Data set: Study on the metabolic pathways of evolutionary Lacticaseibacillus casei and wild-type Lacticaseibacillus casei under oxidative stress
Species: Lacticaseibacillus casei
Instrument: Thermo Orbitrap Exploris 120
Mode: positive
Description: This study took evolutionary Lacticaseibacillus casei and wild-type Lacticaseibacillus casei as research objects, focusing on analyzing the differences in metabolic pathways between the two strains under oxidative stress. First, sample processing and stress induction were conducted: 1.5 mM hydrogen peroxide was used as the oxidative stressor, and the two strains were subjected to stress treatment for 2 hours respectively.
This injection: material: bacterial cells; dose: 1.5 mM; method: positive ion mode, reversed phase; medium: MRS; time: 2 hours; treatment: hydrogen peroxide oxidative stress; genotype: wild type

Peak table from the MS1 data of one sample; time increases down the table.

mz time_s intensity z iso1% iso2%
574.2471 64 1.3e7 1 29 6
119.0492 64 6.1e6 - - -
412.1715 64 5.5e6 1 21 -
347.1928 64 4.4e6 1 18 -
216.6264 64 2.4e6 - - -
317.4948 64 2.3e6 - - -
107.0495 64 2.0e6 - - -
357.1892 64 2.0e6 - - -
334.1610 64 6.4e6 - - -
268.1041 64 4.3e6 - - -
689.2741 65 7.0e6 1 32 -
361.1721 65 3.9e6 1 15 -
231.0977 65 3.7e6 1 16 22
417.2460 65 2.9e6 - - -
333.1774 65 2.6e6 - - -
314.1717 65 2.1e6 - - -
322.1875 65 2.0e6 - - -
440.1666 65 8.3e6 1 21 -
315.6552 65 7.2e6 2 27 -
194.1391 65 4.8e6 - - -
161.5974 65 4.3e6 - - -
188.1156 65 3.7e6 - - -
489.2312 65 3.2e6 - - -
252.0729 65 2.8e6 - - -
201.0870 65 2.8e6 - - -
290.1350 65 2.7e6 - - -
429.2091 65 2.5e6 - - -
131.1180 65 2.3e6 - - -
102.1026 65 2.3e6 - - -
398.2038 65 2.3e6 - - -
331.2343 65 2.1e6 - - -
470.2365 65 2.1e6 - - -
372.1881 65 1.3e7 1 15 -
306.1663 65 9.5e6 1 21 -
110.0201 65 6.8e6 - - -
345.2248 65 6.3e6 - - -
300.1444 65 6.1e6 - - -
201.6267 65 5.9e6 - - -
288.2033 65 4.6e6 - - -
173.1160 65 3.8e6 - - -
